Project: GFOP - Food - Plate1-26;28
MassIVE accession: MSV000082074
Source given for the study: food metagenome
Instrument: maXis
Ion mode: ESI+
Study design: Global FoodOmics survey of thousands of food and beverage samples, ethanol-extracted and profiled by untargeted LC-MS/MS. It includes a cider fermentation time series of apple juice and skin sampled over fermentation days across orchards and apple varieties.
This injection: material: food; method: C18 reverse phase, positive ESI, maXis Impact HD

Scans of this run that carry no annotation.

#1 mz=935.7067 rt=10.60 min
184.0759 1
234.0938 1
313.2839 1
932.5863 1
932.7042 1
933.5984 1
933.7125 1
935.7053 100

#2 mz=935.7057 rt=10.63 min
89.0613 2
599.5060 2
655.2841 2
932.5886 2
933.7280 3
935.7074 100

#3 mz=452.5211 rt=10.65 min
187.0376 18
242.2804 2
452.5210 100

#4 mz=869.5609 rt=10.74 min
166.0976 6
184.0745 3
271.2660 6
533.2572 24
534.2607 9
592.2694 21
593.2794 57
594.2833 28
595.2764 6
869.5603 100

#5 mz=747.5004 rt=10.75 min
148.9978 100
467.2564 16
573.4912 14
575.5066 46
576.5083 19
599.5079 24
600.5098 11
621.4880 65
622.4919 26
747.4972 74

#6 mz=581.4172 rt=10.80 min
133.0866 3
296.2620 5
296.2924 4
310.3163 7
323.3120 3
324.2984 4
558.0207 3
579.3542 21
579.5288 3
581.4147 100

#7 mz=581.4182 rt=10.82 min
281.2965 3
296.2609 4
297.2562 3
310.3109 6
389.2550 3
447.2939 3
558.0220 4
578.5405 4
579.3543 19
581.4161 100

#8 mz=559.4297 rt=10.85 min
89.0629 37
133.0847 52
540.5131 100
541.5101 39

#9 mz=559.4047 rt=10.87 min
89.0633 3
540.5298 4
559.4020 100

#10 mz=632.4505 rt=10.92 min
631.5286 5
632.4498 100

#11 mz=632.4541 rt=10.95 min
89.0599 5
632.4498 100

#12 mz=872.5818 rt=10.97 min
87.0431 4
475.2880 4
533.2628 3
592.2592 3
593.2707 6
649.4210 5
707.4673 3
765.5012 3
869.5643 3
872.5772 100

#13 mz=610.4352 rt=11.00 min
133.0906 3
283.2665 4
310.3102 5
327.3380 5
610.4363 100

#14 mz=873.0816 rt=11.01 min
87.0450 5
150.0997 5
152.0774 4
475.2974 7
533.3314 5
591.3721 5
593.2739 11
594.2830 4
869.5620 4
873.0845 100

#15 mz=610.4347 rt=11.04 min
133.0883 5
282.2751 5
607.4142 4
610.4354 100

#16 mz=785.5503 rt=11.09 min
183.0416 6
184.0737 40
263.2391 6
337.2739 5
573.4901 11
575.5064 6
597.4924 10
599.5071 100
600.5101 37
601.5186 16

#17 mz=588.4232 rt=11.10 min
558.0224 13
586.0561 9
588.4244 100

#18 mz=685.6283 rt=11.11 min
384.3288 58
385.3294 20
386.3433 100
387.3427 25
401.3545 22
403.3691 28
513.2644 19
667.6187 20
683.4861 71
683.9846 66

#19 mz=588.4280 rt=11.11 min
558.0187 17
586.0511 12
588.4210 100

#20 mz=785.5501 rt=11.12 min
183.0421 8
184.0735 43
263.2390 9
573.4938 12
574.4928 8
575.5040 8
597.4954 12
599.5071 100
600.5116 42
601.5182 14

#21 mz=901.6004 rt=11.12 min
87.0455 3
417.2437 3
475.2880 5
591.3694 5
649.4106 3
707.4663 5
765.4992 3
899.1204 3
899.5986 3
901.6019 100

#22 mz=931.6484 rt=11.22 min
175.1336 3
184.0737 3
291.2297 3
621.4245 5
653.2974 3
654.3094 3
679.4706 3
737.4999 3
886.5532 4
931.6480 100

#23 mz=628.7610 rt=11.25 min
409.2668 5
628.7627 100

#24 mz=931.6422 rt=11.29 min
87.0456 4
115.0767 3
117.0919 4
475.2909 3
649.4225 3
653.3080 3
823.5295 3
928.6361 3
929.1543 3
931.6384 100

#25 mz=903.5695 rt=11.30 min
538.2588 21
565.2487 28
566.2515 14
607.2576 19
625.2700 73
626.2695 32
885.5563 14
886.5613 13
901.6045 18
903.5696 100

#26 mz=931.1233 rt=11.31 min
533.3336 4
591.3713 3
649.4205 5
653.3110 3
707.4499 4
765.5042 3
823.5423 3
824.5497 3
929.1542 3
931.1276 100

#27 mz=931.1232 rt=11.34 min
87.0452 2
261.1713 2
475.2909 3
591.3723 3
649.4171 3
707.4521 4
823.5514 2
928.6221 3
929.1460 2
931.1254 100

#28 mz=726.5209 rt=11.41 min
148.9975 21
263.2380 13
337.2747 14
597.4876 21
598.4925 10
599.5063 100
600.5106 40
601.5176 13
723.4957 18
724.4999 9

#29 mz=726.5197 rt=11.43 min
148.9976 27
263.2377 10
337.2769 15
575.5030 8
597.4880 21
598.4913 10
599.5067 100
600.5090 32
601.5158 12
723.4954 20

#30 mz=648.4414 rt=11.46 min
505.3336 3
646.4704 11
648.4442 100

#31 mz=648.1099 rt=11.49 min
621.4227 5
646.4662 11
648.1071 100

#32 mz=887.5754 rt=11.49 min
531.2445 9
591.2634 100
592.2681 49
593.2692 10
608.2657 19
609.2728 58
610.2766 20
869.5635 16
870.5643 10
887.5733 42

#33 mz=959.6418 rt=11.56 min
157.1230 3
533.3508 4
591.3745 3
649.4055 3
765.5024 4
957.6641 5
959.6454 100

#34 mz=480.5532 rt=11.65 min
478.5415 4
480.5533 100

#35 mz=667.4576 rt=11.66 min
365.1120 6
667.4514 100

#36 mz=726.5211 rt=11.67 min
148.9982 49
263.2382 11
575.5045 16
597.4899 36
598.4916 14
599.5068 100
600.5110 40
601.5171 11
723.4952 39
724.5004 19

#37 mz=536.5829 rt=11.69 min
254.2866 2
270.3159 2
282.2793 8
284.2949 7
299.3106 2
536.5822 100

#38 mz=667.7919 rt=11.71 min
417.2464 3
447.3042 2
467.3162 2
651.7706 2
667.7907 100

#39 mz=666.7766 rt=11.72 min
447.2992 6
448.3042 5
475.2895 7
505.3417 6
525.8537 5
663.4617 6
666.7748 100

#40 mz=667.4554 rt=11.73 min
380.2500 2
438.2888 2
467.3093 2
496.3397 2
505.3330 3
621.4235 2
651.4378 3
651.7764 2
664.4708 2
667.4557 100

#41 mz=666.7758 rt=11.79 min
438.2903 11
447.2980 16
496.3370 9
563.3835 14
666.7730 100

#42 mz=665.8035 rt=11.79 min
447.2984 46
495.2668 60
551.3443 39
563.3848 33
583.3964 42
621.4202 34
662.7897 50
663.1151 100
663.4575 95

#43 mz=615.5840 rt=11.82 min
615.5826 100

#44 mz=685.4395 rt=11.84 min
683.4400 1
685.4407 100

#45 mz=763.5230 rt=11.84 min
59.0648 3
98.0709 3
101.0718 100
102.0735 6
184.0732 14
185.0777 4
195.0046 9
573.4943 3
575.5053 7
576.5101 3

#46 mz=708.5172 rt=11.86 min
148.9982 13
365.1076 17
495.2726 77
496.2754 22
551.3301 92
552.3344 35
607.3957 100
608.4003 50
663.4587 83
664.4613 41

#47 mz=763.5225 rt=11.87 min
101.0719 100
184.0736 38
185.0783 14
195.0047 26
573.4935 6
574.4979 8
575.5079 19
576.5116 6
597.4947 8
760.5942 8

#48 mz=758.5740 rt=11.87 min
101.0715 8
184.0742 100
185.0781 5
335.1543 6
573.4940 8
574.4976 4
755.4579 10
756.4847 8
756.9984 6
758.5756 11

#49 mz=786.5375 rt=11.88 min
124.0868 37
125.0827 31
184.0744 100
198.9755 10
339.1647 26
340.1704 8
599.5109 42
600.5130 13
783.5460 9
784.2202 9

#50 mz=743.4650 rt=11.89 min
148.9982 100
465.2398 15
467.2555 15
573.4913 8
599.5067 49
600.5123 15
619.4714 13
621.4894 75
622.4929 20
743.4672 67

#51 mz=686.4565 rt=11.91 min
671.1246 8
671.4604 6
686.4528 100

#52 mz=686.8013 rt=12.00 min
389.2552 5
409.2783 2
561.4924 2
562.4980 3
563.3708 4
670.7943 3
671.1156 5
683.3798 2
686.7997 100

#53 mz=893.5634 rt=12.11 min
539.2460 100
540.2488 36
541.2503 7
583.2330 3
584.2443 2
614.2548 4
615.2610 27
616.2656 11
617.2641 2
893.5614 40

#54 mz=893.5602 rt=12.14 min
538.2431 2
539.2461 100
540.2491 39
541.2538 6
583.2376 4
614.2557 4
615.2629 33
616.2673 13
617.2687 3
893.5637 48

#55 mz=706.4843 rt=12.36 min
148.9951 8
365.1081 10
409.2672 3
467.2621 3
561.4810 3
583.4791 3
704.5099 9
706.4856 100

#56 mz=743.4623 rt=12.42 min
148.9975 55
465.2366 12
467.2528 9
487.2215 8
599.5060 23
600.5082 9
619.4681 11
621.4883 37
622.4910 10
743.4626 100

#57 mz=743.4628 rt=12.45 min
148.9975 54
465.2361 10
467.2581 8
487.2195 9
599.5044 26
600.5172 7
619.4708 13
621.4875 36
622.4886 12
743.4622 100

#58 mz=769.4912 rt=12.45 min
195.0033 100
325.2111 9
467.2523 7
489.2351 7
575.5079 19
576.5098 7
597.4906 9
647.5035 6
767.4631 14
769.4826 91

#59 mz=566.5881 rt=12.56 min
254.2863 100
255.2878 17
268.3052 5
280.2627 6
282.3172 99
283.3167 22
310.3144 7
492.5555 23
494.5649 6
566.5879 12

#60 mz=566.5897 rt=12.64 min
254.2871 85
255.2884 29
268.3060 6
270.3164 6
282.3165 100
283.3205 25
492.5466 11
493.5482 6
494.5687 5
566.5970 8

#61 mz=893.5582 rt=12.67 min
539.2432 100
540.2476 34
541.2501 5
583.2327 6
584.2361 3
614.2467 3
615.2610 53
616.2633 20
617.2672 3
893.5569 79

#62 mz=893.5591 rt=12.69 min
539.2433 100
540.2455 39
541.2508 8
583.2310 4
584.2292 2
614.2530 4
615.2596 48
616.2627 20
617.2623 4
893.5554 65

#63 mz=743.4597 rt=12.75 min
148.9966 83
465.2378 14
487.2189 8
597.4937 11
599.5063 30
600.5023 12
619.4741 19
621.4898 39
622.4962 10
743.4594 100

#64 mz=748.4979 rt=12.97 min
148.9975 100
467.2543 13
599.5050 33
600.5084 11
619.4734 14
621.4868 78
622.4882 22
745.4764 28
746.4792 13
748.4974 33

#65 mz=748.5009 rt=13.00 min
148.9967 100
167.0075 11
467.2543 17
599.5026 26
619.4658 18
621.4868 83
622.4910 31
745.4737 31
746.4806 16
748.4984 39

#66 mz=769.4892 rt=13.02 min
148.9979 6
195.0028 100
325.2127 6
489.2300 6
575.5057 17
576.5060 7
597.4894 9
766.4499 19
767.4542 16
769.4794 78

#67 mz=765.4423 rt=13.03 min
170.9815 8
195.0023 100
323.1950 14
465.2362 12
487.2213 12
489.2409 9
575.5054 29
576.5059 7
597.4902 15
765.4448 92
